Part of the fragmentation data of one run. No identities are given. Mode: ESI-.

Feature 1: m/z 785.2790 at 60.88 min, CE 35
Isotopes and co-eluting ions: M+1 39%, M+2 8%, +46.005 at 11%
Mass	379.1255	491.0661	509.2356	510.1715	655.2624	656.4083	751.2831	752.2966	767.3293	768.3483
relative abundance	0.48	0.33	0.69	0.33	0.33	0.27	0.24	0.23	1.00	0.95

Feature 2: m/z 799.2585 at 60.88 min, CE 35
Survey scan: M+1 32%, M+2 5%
Mass	457.2292	491.2964	509.2673	671.3694	739.3969	756.2239	757.4355	765.4512	782.2917	783.3389
relative abundance	0.09	0.12	0.16	0.18	0.12	0.12	0.12	0.09	0.35	1.00

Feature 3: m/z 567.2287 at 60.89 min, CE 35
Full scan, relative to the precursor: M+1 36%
Mass	181.0568	212.9589	256.9649	275.1289	291.1803	309.1968	437.3853	523.1815	535.5687	549.1885
relative abundance	0.17	0.25	0.87	1.00	0.46	0.44	0.08	0.43	0.20	0.36

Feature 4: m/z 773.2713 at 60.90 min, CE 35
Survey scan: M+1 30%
Mass	309.2367	451.1431	521.3186	553.1734	681.4029	697.3137	728.6361	729.2854	741.1077	755.4680
relative abundance	0.19	0.21	0.19	0.54	0.10	0.18	0.14	1.00	0.22	0.20

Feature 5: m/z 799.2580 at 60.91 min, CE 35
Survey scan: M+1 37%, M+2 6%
Mass	491.2348	509.2526	671.3661	713.2025	739.3427	756.2088	757.3853	765.2188	782.3155	783.3264
relative abundance	0.08	0.12	0.18	0.09	0.10	0.09	0.11	0.09	0.29	1.00

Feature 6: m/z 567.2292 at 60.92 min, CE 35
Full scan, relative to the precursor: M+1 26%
Mass	212.9889	256.9695	275.1067	291.2032	309.1364	437.2922	523.3665	535.3630	545.1865	549.3545
relative abundance	0.16	0.76	1.00	0.46	0.79	0.14	0.31	0.18	0.14	0.33

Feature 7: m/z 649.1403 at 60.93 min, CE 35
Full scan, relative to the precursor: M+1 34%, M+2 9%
Mass	275.1440	373.3370	375.2934	520.1652	602.2880	603.3407	605.3633	625.7717	626.7537	631.2109
relative abundance	0.09	0.14	0.12	0.09	0.09	0.15	1.00	0.24	0.10	0.18

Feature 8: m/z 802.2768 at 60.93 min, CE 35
Mass	257.1206	457.2343	475.1754	491.2050	509.2231	671.2561	672.3359	739.2406	783.3679	784.4136
relative abundance	0.08	0.07	0.07	0.06	0.11	0.18	0.08	0.07	1.00	0.59

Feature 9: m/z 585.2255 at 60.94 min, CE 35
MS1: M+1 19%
Mass	211.1523	227.0164	255.1346	273.1300	309.1604	523.0300	540.4421	541.3146	566.4599	567.2543
relative abundance	0.04	0.18	1.00	0.18	0.14	0.04	0.05	0.11	0.05	0.10

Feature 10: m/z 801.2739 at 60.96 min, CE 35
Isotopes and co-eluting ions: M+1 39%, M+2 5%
Mass	257.1111	457.2980	509.2827	670.2824	671.4827	713.2697	739.4521	765.3666	782.3384	783.2949
relative abundance	0.05	0.06	0.08	0.06	0.17	0.07	0.11	0.10	0.36	1.00

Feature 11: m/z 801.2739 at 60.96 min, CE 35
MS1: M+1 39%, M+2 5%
Mass	257.1218	457.2288	491.2310	509.2529	671.3952	713.3655	739.4670	765.2751	783.3009	784.3292
relative abundance	0.06	0.07	0.06	0.06	0.13	0.08	0.09	0.06	1.00	0.37

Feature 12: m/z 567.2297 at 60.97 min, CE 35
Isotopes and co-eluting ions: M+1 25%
Mass	257.0698	275.1862	291.1919	307.1099	309.1710	421.2555	487.3405	523.3334	535.3729	549.3099
relative abundance	0.80	0.97	0.32	0.19	1.00	0.22	0.20	0.46	0.20	0.46

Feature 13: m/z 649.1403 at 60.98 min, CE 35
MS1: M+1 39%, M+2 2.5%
Mass	447.2108	495.3884	503.0878	519.0870	586.6163	603.1414	605.2224	617.4501	630.9301	631.5701
relative abundance	0.04	0.04	0.07	0.07	0.08	0.11	1.00	0.04	0.04	0.06

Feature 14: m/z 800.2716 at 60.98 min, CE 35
Mass	491.3472	508.1707	509.1990	669.3718	670.4376	755.3823	756.3544	764.4379	781.4059	782.3933
relative abundance	0.12	0.11	0.21	0.12	0.10	0.14	0.14	0.10	0.53	1.00

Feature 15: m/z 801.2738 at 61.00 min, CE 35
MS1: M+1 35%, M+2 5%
Mass	257.1198	509.2062	671.2402	672.3168	713.2867	739.3524	740.4207	765.3344	783.3113	784.3182
relative abundance	0.06	0.07	0.20	0.05	0.06	0.10	0.05	0.07	1.00	0.36

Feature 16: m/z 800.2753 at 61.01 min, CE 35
Mass	456.1157	509.3562	669.2538	670.3304	737.8812	755.2551	756.3380	764.3684	781.3201	782.2959
relative abundance	0.11	0.22	0.14	0.17	0.11	0.24	0.13	0.12	0.50	1.00

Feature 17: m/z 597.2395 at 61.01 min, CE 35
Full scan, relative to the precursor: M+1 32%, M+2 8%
Mass	181.1821	257.0602	275.0890	289.1075	321.3256	419.2791	467.1178	531.0372	565.3164	579.2167
relative abundance	0.05	0.21	1.00	0.08	0.87	0.05	0.07	0.07	0.07	0.25

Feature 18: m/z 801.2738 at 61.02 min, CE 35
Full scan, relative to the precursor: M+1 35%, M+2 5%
Mass	257.1974	457.0953	491.0240	509.2905	672.2466	673.3879	740.3393	766.3418	784.3154	785.3631
relative abundance	0.06	0.06	0.13	0.19	0.13	0.12	0.10	0.07	1.00	0.71

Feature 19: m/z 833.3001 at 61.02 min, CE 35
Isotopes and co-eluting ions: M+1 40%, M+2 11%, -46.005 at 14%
Mass	431.3627	703.2497	745.3718	771.3132	789.4949	797.4914	800.4627	801.3506	814.3206	815.3272
relative abundance	0.04	0.26	0.09	0.14	0.10	0.10	0.08	0.14	0.14	1.00

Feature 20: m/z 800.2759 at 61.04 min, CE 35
Mass	457.2571	509.2866	669.3854	670.3399	711.6899	738.4951	755.4180	764.3005	781.4533	782.3873
relative abundance	0.08	0.10	0.10	0.13	0.07	0.14	0.09	0.07	0.43	1.00

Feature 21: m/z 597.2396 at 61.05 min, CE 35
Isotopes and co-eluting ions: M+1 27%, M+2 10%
Mass	181.0242	213.0614	257.1498	274.0873	275.0871	321.1942	467.3897	565.3605	578.3350	579.2316
relative abundance	0.05	0.06	0.27	0.11	0.96	1.00	0.05	0.08	0.08	0.26

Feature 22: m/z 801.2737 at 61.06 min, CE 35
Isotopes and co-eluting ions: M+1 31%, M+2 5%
Mass	257.1789	491.2208	509.2607	672.4482	673.3546	714.3672	740.4032	766.4254	784.3224	785.3005
relative abundance	0.06	0.07	0.15	0.12	0.08	0.07	0.07	0.08	1.00	0.57

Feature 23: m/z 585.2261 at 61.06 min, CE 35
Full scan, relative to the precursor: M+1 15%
Mass	211.1822	227.0988	255.0636	273.1404	275.2279	307.1831	309.1811	520.5923	541.3208	567.2250
relative abundance	0.03	0.17	1.00	0.18	0.05	0.07	0.07	0.02	0.02	0.11

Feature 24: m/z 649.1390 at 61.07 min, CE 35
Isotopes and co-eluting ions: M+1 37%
Mass	275.1449	417.1481	467.1458	487.2328	519.1827	584.6724	604.3080	605.2813	617.7964	630.6726
relative abundance	0.07	0.05	0.05	0.06	0.06	0.05	0.09	1.00	0.08	0.09

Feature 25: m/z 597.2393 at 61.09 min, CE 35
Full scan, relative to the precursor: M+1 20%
Mass	213.1413	257.1348	275.0795	289.3356	321.2697	322.2249	467.3322	564.8821	578.6181	579.2380
relative abundance	0.04	0.17	1.00	0.08	0.98	0.05	0.06	0.06	0.06	0.24

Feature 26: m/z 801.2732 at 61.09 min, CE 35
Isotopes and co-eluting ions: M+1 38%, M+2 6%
Mass	257.1714	475.0472	491.1495	509.2954	543.2460	672.3480	673.3907	766.3393	784.2971	785.3074
relative abundance	0.06	0.06	0.13	0.27	0.08	0.16	0.08	0.06	1.00	0.64

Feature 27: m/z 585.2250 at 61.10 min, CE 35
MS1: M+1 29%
Mass	227.0771	254.1020	255.1274	257.0708	272.0798	273.0402	275.0795	307.2108	309.1195	567.3295
relative abundance	0.18	0.06	1.00	0.04	0.04	0.19	0.05	0.09	0.15	0.08

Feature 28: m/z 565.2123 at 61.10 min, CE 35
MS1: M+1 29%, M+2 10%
Mass	257.2024	269.1606	275.1832	289.1454	307.2548	419.2589	469.2327	487.3318	521.3841	547.3631
relative abundance	0.38	0.20	1.00	0.37	0.21	0.23	0.29	0.21	0.53	0.64

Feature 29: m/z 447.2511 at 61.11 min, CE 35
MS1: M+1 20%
Mass	167.0661	279.2772
relative abundance	0.02	1.00

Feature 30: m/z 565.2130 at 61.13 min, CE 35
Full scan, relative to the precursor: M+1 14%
Mass	257.1403	269.1926	275.0933	289.2714	307.2054	309.1498	469.3509	503.3106	521.2567	547.2816
relative abundance	0.23	0.20	1.00	0.20	0.13	0.14	0.33	0.29	0.41	0.45

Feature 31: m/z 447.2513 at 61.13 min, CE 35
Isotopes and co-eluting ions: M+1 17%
Mass	279.2603
relative abundance	1.00

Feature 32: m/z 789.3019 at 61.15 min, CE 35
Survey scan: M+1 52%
Mass	291.0110	309.2085	310.1530	563.3412	564.6650	639.3917	640.4359	744.6427	758.2315	772.3239
relative abundance	0.15	0.95	0.19	0.09	0.13	0.21	1.00	0.15	0.23	0.21

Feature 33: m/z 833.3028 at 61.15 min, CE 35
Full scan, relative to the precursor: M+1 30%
Mass	549.2463	703.3735	770.4848	771.5590	786.5346	789.4420	797.2811	801.3760	814.4570	815.3688
relative abundance	0.14	0.12	0.08	0.24	0.08	0.11	0.17	0.28	0.20	1.00

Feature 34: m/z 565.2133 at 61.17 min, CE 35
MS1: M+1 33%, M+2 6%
Mass	257.0735	275.0334	289.2438	307.2319	309.2435	417.1288	419.2906	487.3646	521.3885	547.2155
relative abundance	0.18	1.00	0.13	0.21	0.15	0.14	0.21	0.12	0.65	0.54

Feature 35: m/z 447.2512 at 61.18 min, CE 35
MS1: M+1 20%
Mass	279.2704
relative abundance	1.00

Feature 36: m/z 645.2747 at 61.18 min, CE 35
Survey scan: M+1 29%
Mass	419.2792	449.1208	467.3107	581.0967	599.3916	601.4234	631.4568	636.8470
relative abundance	0.05	0.02	0.05	0.03	0.03	1.00	0.03	0.03

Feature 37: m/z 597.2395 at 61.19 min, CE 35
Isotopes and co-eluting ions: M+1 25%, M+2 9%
Mass	212.9998	257.0810	275.1614	276.1001	321.2245	322.1920	339.1925	553.3923	579.3339	580.2322
relative abundance	0.08	0.21	1.00	0.11	0.69	0.20	0.29	0.08	0.34	0.13

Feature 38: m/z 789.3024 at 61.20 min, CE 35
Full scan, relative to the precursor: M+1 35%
Mass	309.0796	310.1016	316.3270	564.4264	622.4741	626.3883	639.2306	640.3266	706.1852	758.2900
relative abundance	1.00	0.60	0.33	0.41	0.19	0.19	0.39	0.88	0.16	0.41

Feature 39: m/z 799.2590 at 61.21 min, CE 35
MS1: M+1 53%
Mass	457.1717	477.2986	491.1609	509.1793	541.1306	651.4314	669.3918	755.4169	780.5110	781.3256
relative abundance	0.34	0.24	0.32	0.60	0.37	0.21	0.51	0.29	0.42	1.00

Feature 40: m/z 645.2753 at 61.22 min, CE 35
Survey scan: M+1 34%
Mass	419.3340	601.4511	623.7785	627.4740
relative abundance	0.04	1.00	0.02	0.02

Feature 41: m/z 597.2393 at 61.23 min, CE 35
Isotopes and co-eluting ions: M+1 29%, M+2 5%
Mass	213.0942	257.0860	275.2260	276.0992	321.3169	322.2924	339.1533	340.2582	579.2372	580.2063
relative abundance	0.11	0.38	0.88	0.21	1.00	0.66	0.69	0.26	0.34	0.34

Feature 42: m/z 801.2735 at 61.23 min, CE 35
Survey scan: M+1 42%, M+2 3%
Mass	447.2789	491.2236	508.4612	509.3135	673.3054	751.3697	766.5319	769.4417	784.3081	785.3368
relative abundance	0.13	0.23	0.22	0.63	0.14	0.11	0.11	0.15	0.90	1.00

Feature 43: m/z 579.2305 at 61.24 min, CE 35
Mass	381.3216	399.3594	403.1804	405.1577	417.4627	431.3190	461.0897	461.7715	535.3611	561.2623
relative abundance	0.52	0.54	0.52	0.89	1.00	0.62	0.46	0.42	0.84	0.91

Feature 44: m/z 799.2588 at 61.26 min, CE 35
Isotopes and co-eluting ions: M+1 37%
Mass	379.2576	457.3654	491.1895	509.2518	541.1862	651.2673	669.3331	755.4568	780.4911	781.3047
relative abundance	0.31	0.22	0.29	0.55	0.50	0.27	0.71	0.28	0.37	1.00

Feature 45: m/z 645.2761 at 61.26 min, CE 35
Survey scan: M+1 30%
Mass	369.1724	419.1927	599.1862	601.3901	627.3249
relative abundance	0.02	0.05	0.04	1.00	0.03

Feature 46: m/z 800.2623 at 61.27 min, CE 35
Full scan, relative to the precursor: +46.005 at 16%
Mass	457.1337	475.2407	509.2888	523.1748	541.2178	669.3659	670.3606	755.3984	781.3192	782.4221
relative abundance	0.22	0.22	0.51	0.34	0.67	0.56	0.21	0.21	1.00	0.74

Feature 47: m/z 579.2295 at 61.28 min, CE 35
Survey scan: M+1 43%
Mass	215.0141	291.0941	309.0749	405.3121	406.3381	493.8921	503.1768	517.0003	535.1319	561.4446
relative abundance	0.17	0.21	0.29	0.76	0.17	0.18	0.36	0.78	0.91	1.00

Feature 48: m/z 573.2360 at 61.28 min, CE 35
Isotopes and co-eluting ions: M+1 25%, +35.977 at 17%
Mass	257.1903	425.3309	441.4014	443.1673	473.1392	521.4313	529.3230	542.8554	554.3454	555.4615
relative abundance	0.08	0.09	0.08	0.09	0.19	0.08	1.00	0.46	0.09	0.14

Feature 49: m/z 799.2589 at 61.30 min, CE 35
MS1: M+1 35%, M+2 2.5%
Mass	457.3725	491.3040	509.2748	523.0964	540.2134	541.2230	669.1703	755.4400	780.4698	781.3885
relative abundance	0.32	0.29	0.75	0.30	0.26	0.57	0.57	0.38	0.28	1.00

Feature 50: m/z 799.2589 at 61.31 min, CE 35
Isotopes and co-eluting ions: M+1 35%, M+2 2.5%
Mass	457.3695	491.2292	507.1360	509.2218	541.1575	669.3005	670.3559	755.4266	781.2950	782.2791
relative abundance	0.25	0.44	0.25	1.00	0.98	0.70	0.40	0.44	0.96	0.85

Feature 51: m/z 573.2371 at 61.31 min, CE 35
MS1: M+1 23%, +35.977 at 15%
Mass	207.0663	227.1445	234.9430	399.1366	487.4710	529.3033	536.4140	537.3359	553.9588	555.0884
relative abundance	0.08	0.07	0.15	0.07	0.07	1.00	0.09	0.08	0.07	0.46

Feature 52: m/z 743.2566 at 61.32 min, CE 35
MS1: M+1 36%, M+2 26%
Mass	363.2167	407.1459	433.2753	451.1776	484.7219	485.3636	625.3524	699.3373	709.2744	725.3469
relative abundance	0.16	0.77	0.13	1.00	0.15	0.18	0.13	0.19	0.47	0.52

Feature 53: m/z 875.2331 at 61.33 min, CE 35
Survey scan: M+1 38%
Mass	615.0819	616.4089	625.2844	726.5352	745.2307	779.5594	813.1133	831.2349	856.5681	857.1839
relative abundance	0.04	0.04	0.28	0.06	0.06	0.04	0.04	0.04	0.10	1.00

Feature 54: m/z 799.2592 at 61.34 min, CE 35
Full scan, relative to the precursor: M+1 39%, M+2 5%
Mass	457.2219	509.2298	510.2757	541.1393	542.1835	669.2763	670.3708	755.4623	781.2878	782.3542
relative abundance	0.20	0.48	0.21	0.62	0.24	0.39	0.24	0.34	1.00	0.66

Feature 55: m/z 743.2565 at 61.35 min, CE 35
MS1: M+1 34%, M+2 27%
Mass	363.2647	373.3136	389.1559	407.3944	417.1757	433.2677	451.2462	709.2851	724.8426	725.4487
relative abundance	0.14	0.15	0.24	0.58	0.16	0.22	1.00	0.24	0.18	0.67

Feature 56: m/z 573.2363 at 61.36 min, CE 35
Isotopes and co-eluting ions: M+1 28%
Mass	277.1071	319.0588	392.3552	425.1461	451.0566	485.1594	523.2767	527.5865	529.2409	555.3856
relative abundance	0.08	0.08	0.07	0.08	0.09	0.12	0.09	0.23	1.00	0.18

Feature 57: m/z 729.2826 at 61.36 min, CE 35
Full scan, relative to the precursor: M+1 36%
Mass	309.0903	381.1388	451.2511	452.1631	453.1517	470.7528	471.3897	567.2213	639.3909	710.4039
relative abundance	1.00	0.30	0.16	0.13	0.16	0.76	0.99	0.21	0.16	0.25

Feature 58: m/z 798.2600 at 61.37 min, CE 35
Mass	420.2813	490.2518	506.2340	508.3119	522.3926	540.2935	668.3643	753.3611	754.3744	780.4029
relative abundance	0.33	0.37	0.36	0.52	0.28	1.00	0.32	0.36	0.58	0.91

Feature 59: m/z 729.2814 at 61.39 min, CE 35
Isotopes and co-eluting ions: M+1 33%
Mass	275.0687	309.1125	381.1749	451.2091	452.3425	453.2488	470.6653	471.3432	567.2570	710.3398
relative abundance	0.14	0.82	0.19	0.11	0.11	0.10	0.42	1.00	0.19	0.13

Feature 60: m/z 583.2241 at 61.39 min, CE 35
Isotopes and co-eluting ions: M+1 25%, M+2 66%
Mass	255.1606	257.1022	275.1458	307.1651	309.1202	326.8037	419.8453	539.2922	563.3939	565.3425
relative abundance	0.18	0.51	1.00	0.81	0.40	0.15	0.21	0.30	0.26	0.62

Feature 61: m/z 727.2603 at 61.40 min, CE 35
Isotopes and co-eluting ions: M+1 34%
Mass	275.1207	363.3296	406.2758	407.3141	433.2552	450.3537	451.2679	475.2317	708.8770	709.4848
relative abundance	0.15	0.18	0.19	0.60	0.14	0.28	1.00	0.14	0.34	0.56

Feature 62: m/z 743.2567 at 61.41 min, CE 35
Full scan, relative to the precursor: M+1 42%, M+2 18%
Mass	243.1940	355.3355	363.1819	373.2086	407.1826	433.1871	451.1592	699.3673	709.3539	725.2883
relative abundance	0.15	0.16	0.17	0.28	0.40	0.12	1.00	0.18	0.66	0.74

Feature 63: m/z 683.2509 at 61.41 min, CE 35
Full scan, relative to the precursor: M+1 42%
Mass	309.1639	337.0969	355.2287	373.1050	389.1583	406.4303	407.2341	425.2513	639.3527	665.2487
relative abundance	0.04	0.04	0.05	0.04	0.11	0.10	1.00	0.21	0.06	0.52

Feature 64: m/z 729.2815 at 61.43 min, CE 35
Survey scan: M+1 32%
Mass	257.1610	308.2174	309.2316	381.1865	452.2102	453.2378	470.4939	471.2481	567.3708	710.2714
relative abundance	0.11	0.18	0.83	0.26	0.14	0.09	0.31	1.00	0.12	0.10

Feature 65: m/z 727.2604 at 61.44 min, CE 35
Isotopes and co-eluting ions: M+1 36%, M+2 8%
Mass	233.0864	275.2939	363.1816	407.2307	450.3959	451.2173	475.1472	675.3214	708.4041	709.2449
relative abundance	0.16	0.15	0.32	0.61	0.25	1.00	0.20	0.14	0.18	0.78

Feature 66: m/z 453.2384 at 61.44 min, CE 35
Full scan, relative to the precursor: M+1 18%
Mass	147.0770	225.1186	243.1751	269.1429	283.1635	301.1418	377.3385	403.3764	407.3481	435.2834
relative abundance	0.08	0.06	0.13	0.03	0.09	1.00	0.08	0.05	0.03	0.77

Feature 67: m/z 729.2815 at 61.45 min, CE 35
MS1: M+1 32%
Mass	257.0307	309.1367	310.0694	381.0466	382.3550	391.1984	471.2202	472.1458	568.2065	640.2103
relative abundance	0.16	0.92	0.45	0.24	0.14	0.08	0.83	1.00	0.21	0.08

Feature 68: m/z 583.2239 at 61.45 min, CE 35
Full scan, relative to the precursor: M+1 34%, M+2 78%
Mass	257.1263	275.0501	307.1781	349.0303	377.2581	421.1208	503.5344	539.1816	564.8933	565.5240
relative abundance	0.10	0.60	1.00	0.09	0.08	0.12	0.08	0.11	0.37	0.19

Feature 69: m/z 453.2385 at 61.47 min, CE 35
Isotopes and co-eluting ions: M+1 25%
Mass	146.9831	225.0858	243.0137	283.2517	300.3258	301.2531	359.2372	377.3783	434.3678	435.3244
relative abundance	0.09	0.08	0.16	0.13	0.08	1.00	0.06	0.06	0.07	0.79

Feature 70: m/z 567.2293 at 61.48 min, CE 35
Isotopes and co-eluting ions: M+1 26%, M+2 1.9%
Mass	181.0817	213.1114	257.1158	275.1724	291.2247	309.2687	437.1560	521.6717	522.9015	549.2420
relative abundance	0.13	0.14	0.53	1.00	0.44	0.71	0.10	0.08	0.10	0.26

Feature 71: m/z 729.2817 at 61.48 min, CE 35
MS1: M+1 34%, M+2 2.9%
Mass	275.0504	309.0991	310.1785	381.2183	382.2416	471.1677	472.2746	568.3268	640.3364	712.0574
relative abundance	0.09	0.95	0.48	0.20	0.16	0.89	1.00	0.18	0.08	0.09

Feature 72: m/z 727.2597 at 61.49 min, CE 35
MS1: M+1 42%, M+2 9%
Mass	233.0072	275.2331	363.1953	406.3785	407.3087	450.1723	451.1578	475.2386	708.3698	709.2764
relative abundance	0.10	0.10	0.15	0.17	0.55	0.22	1.00	0.11	0.14	0.68

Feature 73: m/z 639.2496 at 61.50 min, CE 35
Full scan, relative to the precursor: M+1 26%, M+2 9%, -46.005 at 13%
Mass	232.9911	251.0975	347.0937	363.2413	380.2902	381.1563	509.3609	595.3500	621.3180
relative abundance	0.02	0.02	0.11	0.06	0.10	1.00	0.02	0.02	0.03

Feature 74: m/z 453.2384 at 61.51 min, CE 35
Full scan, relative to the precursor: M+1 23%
Mass	147.0818	225.1632	243.2015	261.2265	283.0722	301.1848	359.3559	377.2708	403.2873	435.2273
relative abundance	0.10	0.07	0.15	0.03	0.12	1.00	0.04	0.07	0.06	0.77

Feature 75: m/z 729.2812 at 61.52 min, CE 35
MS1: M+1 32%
Mass	275.0075	309.0986	310.1844	381.1788	382.1827	471.1946	472.2513	568.3651	640.2413	712.4731
relative abundance	0.08	0.91	0.48	0.26	0.19	0.97	1.00	0.17	0.07	0.11

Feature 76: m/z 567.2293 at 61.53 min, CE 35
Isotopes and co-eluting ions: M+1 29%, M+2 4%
Mass	181.0409	213.1302	257.0251	275.1462	291.3248	309.1743	485.4708	505.1793	523.2961	549.2054
relative abundance	0.14	0.15	0.76	0.71	0.29	1.00	0.12	0.09	0.26	0.32

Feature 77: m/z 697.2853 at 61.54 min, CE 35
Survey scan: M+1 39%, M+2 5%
Mass	362.9215	439.1572	511.4516	599.4224	615.0355	617.4480	650.6965	653.2945	679.1594	682.4931
relative abundance	0.04	0.09	1.00	0.05	0.04	0.07	0.04	0.08	0.04	0.04

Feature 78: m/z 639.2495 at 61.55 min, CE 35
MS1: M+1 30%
Mass	217.0630	251.0930	309.2755	329.2589	347.1782	363.1934	380.3616	381.1751	595.3956	621.2396
relative abundance	0.03	0.04	0.02	0.03	0.10	0.05	0.23	1.00	0.03	0.03

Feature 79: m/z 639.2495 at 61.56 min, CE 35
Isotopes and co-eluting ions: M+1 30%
Mass	217.0377	251.1052	329.1933	347.2438	348.3248	363.0735	381.1347	382.2433	510.3702	596.3296
relative abundance	0.03	0.03	0.03	0.09	0.04	0.04	1.00	0.38	0.03	0.03

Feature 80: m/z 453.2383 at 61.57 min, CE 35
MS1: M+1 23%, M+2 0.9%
Mass	147.1032	225.2108	243.0957	283.1539	301.1389	302.2031	377.3121	403.3264	435.2611	436.2159
relative abundance	0.09	0.06	0.16	0.13	1.00	0.20	0.06	0.04	0.70	0.23

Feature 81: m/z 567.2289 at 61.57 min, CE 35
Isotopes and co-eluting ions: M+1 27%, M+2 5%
Mass	180.9685	213.1724	257.1356	275.1847	291.2542	307.0664	309.1678	523.3018	535.3095	549.0462
relative abundance	0.14	0.16	0.44	0.83	0.43	0.07	1.00	0.11	0.11	0.30

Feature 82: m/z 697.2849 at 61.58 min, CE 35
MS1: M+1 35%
Mass	421.0691	439.2087	445.2149	511.3771	599.6088	617.2207	618.2880	653.2591	663.4717	679.4286
relative abundance	0.03	0.05	0.04	1.00	0.02	0.02	0.03	0.04	0.09	0.03

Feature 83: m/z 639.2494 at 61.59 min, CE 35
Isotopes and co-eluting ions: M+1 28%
Mass	251.1129	329.1344	347.1171	348.2302	363.1387	381.1242	382.1797	510.2318	621.2498	622.2445
relative abundance	0.04	0.03	0.11	0.04	0.04	1.00	0.54	0.03	0.03	0.04

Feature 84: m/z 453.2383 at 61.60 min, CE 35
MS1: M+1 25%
Mass	147.0517	225.0958	243.1223	283.1862	301.1436	302.1665	377.2749	403.2539	435.2419	436.3279
relative abundance	0.10	0.07	0.14	0.10	1.00	0.15	0.06	0.05	0.69	0.19

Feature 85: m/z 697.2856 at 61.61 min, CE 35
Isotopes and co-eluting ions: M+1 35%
Mass	233.1440	308.0860	405.3911	439.0801	475.5051	511.4056	615.2481	651.3485	653.3159	679.3033
relative abundance	0.02	0.03	0.02	0.03	0.03	1.00	0.02	0.03	0.05	0.10

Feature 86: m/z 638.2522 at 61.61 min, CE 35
Mass	232.0573	328.2155	346.1539	362.0518	380.1331	594.4527	620.2336
relative abundance	0.02	0.03	0.11	0.04	1.00	0.02	0.03

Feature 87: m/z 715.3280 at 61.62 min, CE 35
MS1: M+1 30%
Mass	407.3240	423.4796	537.3318	612.2392	619.7236	620.7498	667.6588	669.8319	696.2584	697.3455
relative abundance	0.20	0.12	0.11	0.23	0.19	0.11	0.11	0.17	0.42	1.00

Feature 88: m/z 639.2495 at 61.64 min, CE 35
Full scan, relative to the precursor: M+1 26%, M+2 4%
Mass	217.0073	251.1166	329.0992	347.2875	348.2026	363.2384	381.1437	382.1536	621.2562	622.3192
relative abundance	0.04	0.06	0.04	0.09	0.03	0.04	1.00	0.45	0.03	0.04

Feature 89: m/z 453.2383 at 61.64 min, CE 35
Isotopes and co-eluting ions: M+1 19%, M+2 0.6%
Mass	147.0956	225.1424	243.1576	283.1653	301.1459	302.1789	377.2809	403.2898	435.2478	436.2827
relative abundance	0.08	0.07	0.13	0.11	1.00	0.15	0.05	0.04	0.65	0.21

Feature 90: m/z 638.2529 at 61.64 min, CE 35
Mass	250.1420	251.1496	291.1677	328.0367	346.1913	362.2318	380.1122	508.2503	594.4196	620.3795
relative abundance	0.02	0.04	0.02	0.03	0.07	0.04	1.00	0.02	0.02	0.04

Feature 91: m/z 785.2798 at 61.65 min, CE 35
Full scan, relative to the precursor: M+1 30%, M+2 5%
Mass	257.0220	421.2510	447.2505	457.2546	490.4970	491.2750	509.3461	655.2768	766.5002	767.3408
relative abundance	0.14	0.11	0.20	0.09	0.09	0.39	0.51	0.22	0.15	1.00

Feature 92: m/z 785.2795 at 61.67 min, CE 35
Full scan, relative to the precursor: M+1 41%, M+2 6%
Mass	421.1949	447.2756	457.1520	475.1369	491.2437	508.3583	509.2775	655.4001	766.4517	767.3342
relative abundance	0.17	0.12	0.10	0.10	0.36	0.13	0.56	0.16	0.36	1.00

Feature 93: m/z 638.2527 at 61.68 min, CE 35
Mass	309.2998	328.0300	346.2918	362.1395	380.1277	508.3265	509.2777	594.3079	620.1034
relative abundance	0.03	0.03	0.06	0.06	1.00	0.04	0.02	0.03	0.03

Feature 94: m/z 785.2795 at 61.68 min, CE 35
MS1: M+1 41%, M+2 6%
Mass	257.0471	421.1680	491.1188	492.1809	509.1840	510.1927	655.2554	656.3038	767.2898	768.2930
relative abundance	0.15	0.16	0.46	0.10	0.53	0.13	0.17	0.11	1.00	0.61

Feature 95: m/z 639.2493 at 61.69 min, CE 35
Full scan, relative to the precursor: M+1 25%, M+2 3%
Mass	216.9616	317.2894	341.2240	347.2490	348.1277	381.2228	382.2291	383.1659	461.3193	623.2878
relative abundance	0.05	0.14	0.10	0.14	0.05	0.51	0.53	1.00	0.09	0.33

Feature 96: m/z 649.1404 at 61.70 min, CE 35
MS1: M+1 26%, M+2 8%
Mass	375.1230	504.7963	529.2376	544.4480	577.1867	602.9988	605.3270	615.2575	630.5743	631.3054
relative abundance	0.11	0.10	0.10	0.15	0.11	0.28	1.00	0.23	0.22	0.14

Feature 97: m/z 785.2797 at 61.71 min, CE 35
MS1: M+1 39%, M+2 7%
Mass	421.1659	447.2119	490.2930	491.2667	508.3408	509.2566	655.2984	751.4041	766.2540	767.3524
relative abundance	0.12	0.13	0.15	0.39	0.14	0.51	0.20	0.10	0.25	1.00

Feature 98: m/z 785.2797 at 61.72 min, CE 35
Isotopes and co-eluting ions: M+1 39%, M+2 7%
Mass	257.1865	421.1848	447.2274	457.2200	491.2024	509.1679	510.2582	655.3823	767.3341	768.3080
relative abundance	0.14	0.17	0.13	0.14	0.38	0.66	0.14	0.20	1.00	0.54

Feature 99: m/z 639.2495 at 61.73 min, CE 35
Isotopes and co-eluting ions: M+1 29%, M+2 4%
Mass	317.3342	329.2644	341.2979	347.0757	365.1110	381.2030	382.1431	383.2432	461.3270	623.2502
relative abundance	0.17	0.06	0.06	0.11	0.07	0.48	0.45	1.00	0.10	0.30

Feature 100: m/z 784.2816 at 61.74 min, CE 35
Mass	420.2205	446.2698	456.2466	490.2069	508.2693	654.2769	732.3383	740.4129	765.6725	766.4188
relative abundance	0.20	0.14	0.14	0.50	0.63	0.21	0.16	0.13	0.35	1.00

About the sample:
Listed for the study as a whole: Petroselinum crispum, blank sample
Mass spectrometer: LTQ-FT (Thermo Fisher Scientific)
Sample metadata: tissue: root; cultivar: Paramount; treatment: cultivation shelf grown, 15N labeled; organism: Petroselinum crispum
Data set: LC-MS analysis of parsley
